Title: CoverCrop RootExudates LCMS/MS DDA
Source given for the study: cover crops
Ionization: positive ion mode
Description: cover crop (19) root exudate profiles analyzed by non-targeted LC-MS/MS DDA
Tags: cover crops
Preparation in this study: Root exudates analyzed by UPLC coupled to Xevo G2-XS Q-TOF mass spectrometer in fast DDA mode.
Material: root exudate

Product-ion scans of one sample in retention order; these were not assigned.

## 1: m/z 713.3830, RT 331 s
616.2838; 10000
369.1800; 7264
503.2581; 6303
243.0994; 6028
661.2526; 6028
278.1195; 5071
424.3261; 4933
529.2235; 4795
664.3318; 4657
702.9305; 4522
647.4150; 4386
581.6585; 4248
670.1396; 4248
667.2473; 4110
655.3956; 3975
670.3215; 3975
483.3062; 3837
628.2181; 3837

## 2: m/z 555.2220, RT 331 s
329.0796; 10000
329.0941; 8571
192.0949; 2533
524.2682; 1803
526.2847; 1716
324.7478; 1552
163.0806; 1389
410.3376; 1348
100.1203; 1328
267.0889; 1320
533.2668; 1287
388.7930; 1246
502.2583; 1246
182.1581; 1225
455.3352; 1164
311.0768; 1082
493.7550; 1001
469.9655; 980

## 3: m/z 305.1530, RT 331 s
290.0684; 10000
132.0807; 7702
133.0697; 7164
179.9164; 7029
224.1327; 6891
158.9749; 5945
148.0697; 5676
206.1106; 5676
147.1134; 5269
305.1554; 5269
301.0327; 5134
134.9761; 5000
264.0159; 4866
270.1982; 4731
134.0165; 4597
288.1557; 4597
114.0948; 4458
96.0912; 4324

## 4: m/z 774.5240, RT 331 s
774.5154; 10000
519.2852; 461
546.1974; 268
524.2685; 262
752.0850; 257
729.2628; 246
565.6603; 209
275.0209; 204
587.4637; 177
416.2491; 171
533.6528; 171
166.1259; 150
368.2674; 150
758.1767; 145
391.2053; 139
621.8422; 139
188.1053; 129
396.1708; 129

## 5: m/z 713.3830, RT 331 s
713.3925; 10000
593.7488; 215
520.5668; 114
681.7378; 93
523.6828; 87
391.2104; 65
464.2382; 65
705.9604; 65
612.9382; 63
669.1988; 59
257.1904; 57
539.9863; 57
682.5740; 57
381.0116; 55
518.2060; 55
370.2781; 53
310.2604; 51
463.7390; 51

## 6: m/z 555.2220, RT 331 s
329.0820; 10000
524.2652; 6699
537.4081; 4138
533.2551; 3712
228.1626; 2929
532.7411; 2773
183.1547; 2646
210.1550; 2474
525.3632; 2474
380.2379; 2390
207.0698; 2219
339.2415; 2175
390.2216; 2175
228.1525; 2107
233.0649; 2005
410.3383; 1963
550.4427; 1921
525.2649; 1877

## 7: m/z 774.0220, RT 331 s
774.0291; 10000
703.6555; 180
706.6765; 180
518.2968; 164
511.3855; 112
710.0134; 112
185.2074; 93
484.2653; 87
721.4368; 87
576.1082; 84
576.2601; 70
757.2238; 68
696.4711; 65
360.8751; 52
428.2050; 52

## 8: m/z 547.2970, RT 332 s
524.7736; 10000
524.2627; 9897
261.1068; 9658
293.2125; 6719
172.0674; 2517
524.7529; 2515
275.2056; 2255
547.3040; 2162
415.2020; 2089
389.1406; 2041
311.2220; 1926
335.0412; 1923
219.0981; 1899
521.1523; 1804
151.0527; 1709
502.7738; 1709
114.0883; 1519
276.2050; 1472

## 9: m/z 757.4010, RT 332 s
237.0146; 10000
281.1326; 7115
607.2431; 6288
700.0917; 5981
671.8107; 5154
342.2253; 4226
370.1429; 4226
704.3572; 3918
427.1577; 3608
712.2808; 3401
605.7172; 3298
631.6960; 3197
712.1746; 3094
429.1996; 2990
603.3043; 2990
733.5382; 2990
659.6518; 2887
216.1356; 2784

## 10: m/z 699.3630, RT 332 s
621.1293; 10000
518.1885; 7500
681.1682; 6250
109.1041; 5682
639.3730; 5341
135.1183; 5227
488.1784; 5227
464.1805; 4091
641.4683; 4091
681.4503; 4091
682.3169; 4091
133.0867; 3864
422.2004; 3864
247.0885; 3750
511.9017; 3750
200.0451; 3523
627.9546; 3523
202.0737; 3409

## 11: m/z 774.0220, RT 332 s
774.0278; 10000
376.1719; 95
744.4141; 90
133.1010; 85
471.3440; 73
670.1636; 70
630.0178; 68
766.6940; 68
640.3013; 63
658.1635; 58
488.3928; 57
515.5672; 57
729.2761; 52

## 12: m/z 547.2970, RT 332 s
261.1104; 10000
524.2620; 5566
524.7699; 2744
525.8866; 2208
139.1237; 1545
525.2631; 1483
277.0921; 1356
409.2021; 1120
502.2221; 994
275.2070; 947
502.2682; 947
293.2027; 931
293.2231; 883
155.1114; 865
506.7563; 836
530.1536; 789
294.1453; 742
262.1096; 726

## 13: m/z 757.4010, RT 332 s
281.1259; 10000
585.0759; 5779
605.7543; 5000
496.2481; 4154
591.2958; 3182
739.1771; 2986
576.2315; 2921
125.0608; 2792
700.3000; 2792
521.2099; 2662
700.2804; 2662
717.3472; 2662
577.2885; 2597
612.1823; 2597
384.2115; 2338
737.0013; 2338
684.3091; 2142
563.3707; 2077

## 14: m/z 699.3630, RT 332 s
699.3724; 10000
660.3170; 461
673.7532; 461
421.1989; 388
577.9467; 307
588.2397; 281
535.6762; 260
625.4406; 254
656.4554; 254
367.2294; 247
485.1351; 240
488.1457; 240
636.1301; 240
340.2549; 234
359.1469; 220
395.1960; 207
583.7228; 200
641.3788; 200

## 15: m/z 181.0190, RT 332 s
121.0277; 10000
77.0421; 2659
140.0537; 1952
91.0541; 1901
98.9685; 1705
167.0881; 1476
149.0251; 1428
98.9621; 1278
111.0870; 1257
91.0595; 1242
107.0503; 1047
105.0322; 1024
151.0525; 857
135.1137; 667
78.0436; 619
65.0453; 571
167.0718; 571
170.0969; 571

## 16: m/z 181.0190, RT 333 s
121.0291; 10000
98.9626; 4819
77.0403; 1996
152.0611; 1295
122.0336; 1210
149.0226; 1210
99.9350; 934
91.0546; 913
149.0343; 849
165.0692; 786
103.0245; 637
139.0390; 637
58.9418; 594
65.0416; 576
135.0630; 573
152.9677; 552
95.0892; 531
115.0512; 510

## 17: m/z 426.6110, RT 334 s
114.0894; 10000
148.1208; 4153
114.0987; 3840
268.2137; 3652
215.1282; 3564
196.1741; 3152
155.1291; 2998
210.1473; 2529
111.0400; 2498
213.1970; 2190
253.2294; 2155
196.1641; 1792
220.1880; 1780
323.2445; 1780
324.2721; 1718
364.2427; 1718
420.7113; 1686
317.2720; 1561

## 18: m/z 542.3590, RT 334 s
341.2440; 10000
524.3776; 9707
228.1568; 7954
114.0915; 5059
411.2898; 4983
229.1680; 3159
228.1666; 3052
210.1523; 2800
396.3233; 2703
266.2092; 2544
525.3752; 2515
245.1844; 2491
342.2402; 2440
393.2743; 2383
397.3080; 2209
417.1213; 1798
405.7017; 1772
425.1419; 1721

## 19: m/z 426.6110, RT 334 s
114.0907; 10000
114.0977; 8062
326.2822; 3030
226.9445; 2715
253.2299; 2527
209.1616; 2432
227.1793; 2432
196.1757; 2148
323.2461; 2101
148.1186; 1936
211.1474; 1936
325.2570; 1818
276.7197; 1605
324.7641; 1593
125.0634; 1558
343.3029; 1558
198.0417; 1511
210.1519; 1511

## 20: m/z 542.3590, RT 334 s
341.2442; 10000
228.1583; 7290
114.0933; 4995
524.3710; 4966
411.2951; 3850
393.2747; 3584
227.1778; 2288
340.2565; 2096
349.2931; 2050
342.2478; 1981
397.3038; 1594
470.7867; 1321
444.3419; 1299
525.1292; 1299
228.1743; 1268
210.1457; 1254
210.1551; 1224
267.1283; 1207

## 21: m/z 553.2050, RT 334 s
329.0836; 10000
247.1301; 4538
247.1459; 1893
368.2930; 929
399.1309; 854
305.2130; 817
248.1273; 798
303.0836; 730
381.2941; 730
267.0831; 718
481.8670; 718
468.3321; 685
114.0894; 681
330.1557; 652
439.3709; 646
493.1824; 631
352.7860; 569
392.1957; 569

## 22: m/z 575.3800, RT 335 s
512.3491; 10000
501.0993; 9844
546.5943; 8748
479.8478; 8280
551.3328; 7968
432.1267; 7028
133.0858; 6560
567.8691; 6092
129.0694; 5936
308.2748; 5780
384.7159; 5468
458.8138; 5468
427.8064; 5312
158.0759; 4844
71.0509; 4686
431.3226; 4686
239.0437; 4530
558.2897; 4530

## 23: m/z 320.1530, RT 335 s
119.0824; 10000
119.0907; 8062
145.1019; 3513
121.1011; 3479
93.0727; 2412
91.0617; 2319
163.1097; 2258
135.1160; 2095
146.1063; 1973
120.0911; 1770
117.0739; 1648
239.1814; 1404
97.0683; 1261
145.1095; 1256
303.2181; 1139
239.0895; 997
79.0517; 942
261.1098; 936

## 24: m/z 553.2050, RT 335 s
329.0846; 10000
247.1292; 6673
330.0946; 2152
453.3564; 2152
467.9595; 1599
481.9023; 1500
248.1324; 1362
481.8771; 1303
282.2040; 1263
114.0911; 1212
275.2030; 1165
526.2416; 1126
141.0762; 1105
340.2679; 1105
551.4722; 1086
396.3082; 1027
248.1415; 1027
325.1472; 987

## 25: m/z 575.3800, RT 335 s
515.2529; 10000
268.2145; 6638
452.2064; 6094
544.2523; 6001
558.2314; 5365
365.9581; 5182
571.0737; 4910
114.0926; 4638
89.0581; 4635
443.5181; 4546
357.3184; 4456
528.7070; 4274
535.7921; 4181
558.3519; 4181
525.0462; 4091
149.1392; 3819
557.2626; 3819
133.0857; 3727

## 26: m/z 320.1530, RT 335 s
119.0860; 10000
145.1025; 2247
121.1040; 1752
135.1172; 1302
91.0539; 1161
163.1106; 912
266.2448; 847
131.0888; 739
261.1156; 724
239.1762; 619
194.1275; 586
120.0907; 575
268.1147; 532
116.0700; 499
121.0698; 499
77.0453; 478
117.0729; 478
130.0769; 478

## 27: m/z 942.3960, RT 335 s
942.3898; 10000
780.3393; 7988
515.2289; 7476
269.0931; 7207
560.2528; 6289
722.3217; 5649
722.2968; 4858
781.3359; 3655
441.3690; 3450
677.2896; 3086
423.3595; 2991
723.3063; 2703
561.2542; 2288
221.0894; 2129
781.3569; 1888
431.1446; 1637
516.2281; 1613
762.3334; 1416

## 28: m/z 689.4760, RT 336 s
379.1007; 10000
545.4095; 7761
567.7043; 7243
477.2209; 6209
429.2737; 5000
671.9961; 4741
502.8868; 4570
151.0444; 3534
177.1113; 3534
663.0832; 3534
454.1637; 3449
650.9320; 3449
237.0603; 3017
294.2922; 2844
538.9254; 2844
399.0920; 2759
645.1497; 2759
676.2150; 2759

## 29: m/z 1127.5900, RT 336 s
824.7358; 10000
837.8883; 10000
553.2883; 9410
1019.4228; 8825
942.5764; 7943

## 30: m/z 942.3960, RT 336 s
942.3909; 10000
722.3017; 8052
780.3375; 7593
515.2298; 6064
560.2493; 5435
269.0933; 4736
677.2857; 3726
781.3349; 3313
723.3051; 3254
441.3736; 2917
516.2313; 1904
423.3639; 1808
561.2584; 1705
762.3277; 1627
431.1507; 1459
221.0995; 1222
221.0883; 1142
924.3847; 913

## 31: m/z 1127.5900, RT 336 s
843.9523; 10000
523.3262; 5317
657.3333; 5066
507.1474; 4811
733.4050; 4306
901.6464; 4306
1063.0543; 4306
1032.1503; 4178
1078.6843; 3672
1111.2467; 3672
151.9932; 3546
722.5627; 3419
1029.5065; 3419
1096.1492; 3419
1107.0774; 3293
693.1913; 3165
1082.3202; 3165
367.1817; 3040

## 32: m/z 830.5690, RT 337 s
830.5718; 10000
756.0875; 99
774.8643; 99
628.3433; 67
587.2302; 51

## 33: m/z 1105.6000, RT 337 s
423.3624; 10000
424.3660; 2771
599.3944; 2318
441.3701; 2195
959.5141; 1142
581.3928; 1077
309.1188; 855
600.4001; 726
405.3474; 695
442.3823; 670
585.4214; 610
960.5338; 576
797.4740; 533
339.0901; 531
586.4259; 409
959.5416; 360
424.3896; 338
147.0671; 317

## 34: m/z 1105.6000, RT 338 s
423.3623; 10000
424.3678; 2861
441.3755; 2350
599.3891; 1113
163.0613; 955
442.3736; 876
581.3968; 754
599.4119; 749
960.5198; 744
405.3493; 714
959.5086; 619
581.3755; 580
585.4186; 506
779.4553; 476
600.3878; 424
582.3936; 421
339.0925; 396
959.5475; 376

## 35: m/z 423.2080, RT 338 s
342.1273; 10000
161.1370; 5513
105.0732; 5312
133.0993; 4624
203.1752; 4452
405.2191; 4237
203.1902; 3861
403.9584; 3861
405.2375; 2997
253.0521; 2743
189.1643; 2692
100.1187; 2592
125.1004; 2592
227.1821; 2388
335.2511; 2337
387.2284; 2337
121.1059; 2287
223.1533; 2235

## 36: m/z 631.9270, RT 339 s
537.4194; 10000
618.0324; 8870
309.2783; 8065
197.1055; 7905
604.9936; 7905
542.6979; 7744
427.1862; 7260
589.7612; 7260
609.2980; 6775
614.2706; 6775
279.1308; 6615
488.8795; 6615
552.2839; 6615
571.1340; 6615
584.7364; 6615
450.7198; 6290
492.1534; 6290
123.0805; 5970

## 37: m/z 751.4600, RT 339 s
133.0872; 10000
193.0486; 5587
735.3447; 4813
193.0598; 3641
751.4566; 2617
177.1198; 2401
133.0990; 2383
177.1091; 2202
731.0272; 2153
734.2823; 2103
187.1369; 2080
113.0953; 2029
89.0595; 1966
231.1597; 1829
275.1911; 1583
221.1354; 1559
735.4320; 1534
89.0642; 1523

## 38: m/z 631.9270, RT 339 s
623.1160; 10000
550.6901; 9075
437.1256; 8304
133.0969; 7687
151.0455; 7687
475.2565; 7687
385.2309; 7533
267.1647; 7074
618.4470; 6766
285.0800; 6307
567.7882; 6307
600.7482; 6153
391.1590; 5844
487.3457; 5844
177.1165; 5690
397.1631; 5690
485.3549; 5690
555.1895; 5690

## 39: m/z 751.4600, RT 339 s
133.0889; 10000
193.0494; 5828
177.1133; 4443
249.1452; 3964
89.0601; 3443
603.8217; 2916
706.3667; 2637
674.5679; 2451
735.3298; 2320
627.1619; 2045
735.3611; 1961
491.3637; 1737
177.1256; 1396
193.0618; 1306
307.1865; 1303
99.0430; 1271
281.1155; 1271
497.2003; 1240

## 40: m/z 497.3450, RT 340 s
114.0912; 10000
379.3029; 2532
324.7538; 2335
439.3581; 2142
425.3444; 2107
219.1821; 1917
268.7155; 1917
268.2112; 1733
196.1675; 1608
425.3318; 1560
100.1172; 1525
397.3072; 1483
341.2391; 1475
210.1553; 1461
457.1004; 1443
480.1746; 1401
491.4110; 1257
268.2198; 1234

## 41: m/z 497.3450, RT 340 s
114.0916; 10000
341.2437; 2402
276.7274; 2380
210.1439; 2335
342.2541; 2238
268.2139; 2134
488.8886; 1985
275.2055; 1965
330.2334; 1790
323.2271; 1654
333.2791; 1556
209.1622; 1517
379.2938; 1478
196.1722; 1459
322.2563; 1411
339.2796; 1377
279.2178; 1362
140.0784; 1226

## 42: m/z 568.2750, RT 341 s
316.0938; 10000
349.7372; 8678
146.0948; 8610
241.0865; 7443
381.8125; 7431
511.8636; 6247
452.3419; 5418
228.0510; 4654
428.2139; 4528
406.2068; 3819
152.0324; 3264
374.2945; 3195
133.0926; 3124
538.7891; 2941
210.1460; 2777
428.1981; 2777
487.3381; 2777
486.2873; 2709

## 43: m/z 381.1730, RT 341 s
179.0735; 10000
105.0726; 9712
149.0245; 9432
262.9170; 8170
300.1718; 7461
363.1793; 7461
184.1366; 7321
252.8811; 7181
300.2003; 7181
67.0594; 6616
111.0787; 6476
187.0867; 6196
282.1798; 6196
95.0865; 5771
207.0645; 5771
300.2240; 5771
266.1331; 5631
294.1558; 5631

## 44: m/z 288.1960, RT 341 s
206.1556; 10000
148.0738; 4289
164.0414; 3259
145.1097; 2958
159.1247; 2874
231.1738; 2744
214.0889; 2530
270.1588; 2145
275.1442; 2015
231.0804; 1929
131.0818; 1887
231.0336; 1887
148.0939; 1844
123.1206; 1801
176.1482; 1801
134.0580; 1759
188.1419; 1759
228.1367; 1716

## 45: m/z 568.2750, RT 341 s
411.3145; 10000
454.3292; 7177
368.7893; 6694
511.8697; 5161
331.1628; 4919
451.1566; 4758
320.1032; 4514
553.4603; 4514
155.1147; 4273
523.1638; 4112
210.1602; 4031
89.0606; 3870
378.3306; 3870
546.7821; 3709
550.4566; 3709
178.0549; 3629
269.1439; 3629
428.2103; 3468

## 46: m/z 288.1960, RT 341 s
206.1516; 10000
207.0739; 4717
105.0745; 3945
226.1271; 3592
270.1813; 3592
206.1646; 3296
159.1224; 3169
143.0835; 3112
133.0998; 2956
159.1162; 2746
270.2283; 2624
107.0518; 2535
260.1172; 2324
152.0785; 2184
93.0687; 2042
134.0769; 2042
164.1465; 2042
121.0264; 1972

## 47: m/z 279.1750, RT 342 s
201.0466; 10000
136.1126; 1978
153.1389; 1417
235.2195; 1221
202.0556; 1070
134.0989; 757
126.1314; 490
173.0515; 398
115.0532; 382
202.0433; 353
197.1324; 328
137.1135; 327
171.0370; 251
180.0953; 204

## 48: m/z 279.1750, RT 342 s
201.0468; 10000
136.1124; 2571
235.2187; 2153
153.1412; 1776
202.0502; 1394
180.1048; 1076
134.0967; 692
173.0574; 563
126.1293; 485
173.0494; 480
71.0589; 447
236.2226; 296
197.1279; 287
162.0878; 281
115.0453; 271
124.1104; 210
197.1366; 209
83.0859; 202

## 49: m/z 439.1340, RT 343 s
149.0237; 10000
207.0655; 9219
189.0550; 3716
157.0494; 1770
265.1070; 1636
150.0336; 1598
169.1159; 1093
247.1011; 1046
99.0071; 833
208.0676; 795
150.0216; 772
213.2040; 673
265.1175; 672
268.2231; 634
114.0984; 623
157.0551; 601
114.0910; 497
206.1625; 489

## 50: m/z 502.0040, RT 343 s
114.0953; 10000
228.1612; 9644
142.1222; 5874
220.1831; 4285
246.2201; 4189
381.8119; 3564
210.1463; 3516
326.2848; 3386
333.2691; 3372
381.2947; 3323
459.3288; 3228
196.1696; 3167
439.3802; 3130
180.1461; 3081
443.1039; 3081
331.2669; 2888
384.2282; 2888
454.3466; 2842

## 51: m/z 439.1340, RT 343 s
149.0240; 10000
207.0651; 7603
189.0527; 2275
247.0962; 1747
114.0939; 1299
189.0618; 1186
277.0747; 1061
265.1032; 811
157.0496; 781
100.0780; 640
99.0089; 600
268.2178; 558
111.0496; 527
191.0792; 503
166.1242; 442
129.0543; 432
135.1188; 428
285.2473; 415

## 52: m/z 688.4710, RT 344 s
664.8055; 10000
371.1161; 9192
498.2952; 8388
558.2018; 7743
674.9455; 7743
683.3948; 7579
198.1185; 7257
671.2643; 6948
601.0013; 6453
150.1059; 5967
228.1671; 5967
511.3886; 5967

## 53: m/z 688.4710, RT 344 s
155.0824; 10000
203.0877; 10000
159.0721; 8672

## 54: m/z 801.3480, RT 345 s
801.3525; 10000
534.3901; 108
792.7872; 88
428.3145; 78
449.1824; 72
788.8715; 72
793.9641; 60
169.0548; 55
327.0868; 55
580.6710; 52
765.2902; 52

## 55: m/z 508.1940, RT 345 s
382.1846; 10000
383.1856; 1331
436.3197; 548
114.0900; 509
436.8257; 451
408.3122; 400
379.7862; 396
238.1375; 371
427.3294; 361
441.2102; 268
427.3054; 248

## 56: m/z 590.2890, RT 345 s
133.0857; 10000
446.1931; 9647
131.0730; 9261
582.4334; 8022
342.2375; 6859
535.3096; 6397
396.0889; 6277
496.3484; 6163
370.8972; 5815
580.7924; 5815
575.9021; 5582
358.7696; 5231
573.2088; 5000
486.0175; 4766
576.4127; 4649
547.3477; 4418
576.3898; 4418
471.3078; 4185

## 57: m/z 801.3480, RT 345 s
801.3525; 10000
773.0209; 114
608.7744; 82
787.3035; 77
793.5493; 65
780.2086; 62
781.0346; 56
480.0392; 51

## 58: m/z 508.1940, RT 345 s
382.1832; 10000
238.1405; 943
383.1846; 896
363.7741; 330
417.9454; 309
114.1013; 288
436.8135; 277
435.8145; 255
436.3139; 253
445.8253; 242
307.2320; 235
491.3128; 235
491.4202; 211
97.0687; 200

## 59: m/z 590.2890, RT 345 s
560.9498; 10000
539.8981; 7871
114.0969; 4659
315.1119; 4349
529.2880; 4323
492.2305; 3935
489.1507; 3677
324.1968; 3484
133.0836; 3392
519.7964; 3355
351.2651; 3290
483.2996; 3290
318.1940; 2968
114.1032; 2825
327.2338; 2710
386.2562; 2645
415.1336; 2645
576.4027; 2581

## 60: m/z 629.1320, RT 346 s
567.1486; 10000
568.1473; 1521
611.1402; 1327
323.0516; 1011
329.0879; 850
536.7406; 826
581.7426; 518
485.1042; 511
620.4368; 440
203.0815; 399
324.0488; 362
392.2943; 362
323.0743; 308
617.0004; 304
569.1530; 296

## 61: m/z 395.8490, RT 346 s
337.1579; 10000
213.1772; 1552
379.1668; 961
125.1108; 776
361.2000; 759
114.0930; 725
241.1465; 725
227.1751; 715
315.1678; 675
242.1005; 641
296.1522; 641
89.0631; 624
323.1324; 624
319.1485; 607
113.1117; 557
256.1246; 557
355.1705; 557
355.9563; 557

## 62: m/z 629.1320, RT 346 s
567.1473; 10000
568.1528; 1506
323.0557; 737
623.7878; 511
329.0848; 507
568.1755; 477
485.1146; 436
611.1475; 402
267.0881; 368
529.7241; 339
457.8441; 288

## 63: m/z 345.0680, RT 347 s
312.0628; 10000
284.0682; 8289
330.0739; 5902
285.0755; 5467
256.0727; 4063
313.0695; 2837
242.0572; 2144
269.0446; 1433
257.0793; 1342
167.0347; 1324
255.0665; 769
270.0525; 711
227.0730; 693
331.0771; 688
283.0615; 634
329.0654; 588
241.0517; 564
298.0483; 475

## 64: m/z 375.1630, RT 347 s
158.0961; 10000
186.0880; 1914
315.1736; 1278
186.0972; 1141
159.1005; 826
204.1019; 796
333.1807; 788
293.1916; 724
160.1136; 704
130.0669; 443
243.1570; 436
204.1150; 319
297.1623; 313
334.1948; 286
118.0655; 264
315.1926; 244
243.1450; 222
114.0908; 207

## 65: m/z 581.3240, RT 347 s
517.9657; 10000
331.1200; 9864
317.2232; 9462
363.1665; 8648
228.1643; 8110
138.1408; 7974
509.2223; 7164
298.2153; 6486
89.0605; 5405
114.0887; 5405
572.2729; 5405
414.1466; 5269
563.1255; 4864
571.4012; 4864
565.1802; 4595
196.1763; 4460
211.1761; 4460
368.0721; 4460

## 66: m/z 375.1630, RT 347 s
158.0973; 10000
186.0904; 2812
204.1038; 1293
160.1132; 1229
159.0999; 1037
315.1685; 942
143.0735; 698
316.1744; 518
293.1878; 466
187.0966; 411
243.1494; 394
333.1823; 342
130.0663; 294
213.2009; 290
118.0633; 280
315.1820; 274
155.1208; 252
161.1208; 245

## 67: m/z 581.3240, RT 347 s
447.2257; 10000
505.0424; 10000
510.9194; 9224
535.2443; 9110
481.0883; 8221
246.1438; 7559
565.1199; 7559
421.2295; 7445
453.8407; 6779
431.8331; 6110
216.1894; 5000
133.0869; 4890
349.1125; 4779
367.0701; 4555
214.1340; 4335
327.1352; 4335
450.9690; 4221
142.0856; 4110

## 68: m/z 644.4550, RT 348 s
367.0786; 10000
301.0814; 3934
301.0687; 2520
368.0839; 2304
367.0948; 1515
493.2734; 1339
500.7546; 1260
245.1924; 1142
632.6225; 1044
450.2438; 985
590.1038; 965
241.1583; 906
550.3686; 886
601.1187; 886
399.2356; 866
610.2031; 847
543.2342; 807
626.2766; 788

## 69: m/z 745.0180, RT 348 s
745.0283; 10000
695.5221; 161
499.5028; 101
717.9122; 85
375.1675; 82
682.3793; 78
736.8705; 73
367.2077; 71
719.4554; 68
548.2455; 66
127.0749; 62
425.2414; 61
557.2224; 59
586.7156; 57
609.9477; 57
613.1791; 57
340.2163; 52
366.2065; 52

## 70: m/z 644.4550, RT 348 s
367.0817; 10000
301.0751; 3177
451.3206; 2199
558.2480; 1645
511.3557; 1042
301.2047; 961
368.0898; 961
571.9247; 929
613.3030; 840
177.1102; 817
433.9892; 798
589.2625; 798
301.0873; 770
151.0768; 733
368.0748; 733
484.1592; 733
151.0403; 717
591.7405; 717

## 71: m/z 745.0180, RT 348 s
745.0277; 10000
733.5236; 87
385.1672; 66
539.3765; 66
721.0690; 66
736.8807; 66
605.3578; 63
654.8997; 63
727.2450; 63
737.5187; 63
378.9189; 59
257.1180; 58
499.1784; 58
684.4207; 58
229.1103; 56
363.2358; 56
397.2038; 56
576.1804; 54

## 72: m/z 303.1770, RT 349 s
221.1289; 10000
139.0502; 1892
222.1323; 967
121.0402; 849
149.0258; 220

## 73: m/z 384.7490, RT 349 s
114.0928; 10000
182.1574; 1635
131.0841; 1366
196.1728; 1244
210.1452; 1098
265.2313; 988
266.2112; 944
228.1590; 845
345.1326; 817
209.1667; 756
163.0495; 732
100.1098; 707
134.1254; 707
100.1165; 695
232.1384; 659
111.0432; 640
266.1984; 636
107.0957; 634

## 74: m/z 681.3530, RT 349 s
436.2249; 10000
663.5905; 9404
398.1664; 8211
480.1281; 8211
553.1627; 7312
362.9308; 6271
385.0474; 6271
545.2643; 6119
565.7774; 6119
646.4691; 5968
679.0734; 5968
612.6636; 5670
468.2948; 5523
468.3758; 5225
547.2751; 5225
341.2451; 5076
337.1659; 4924
367.0856; 4924
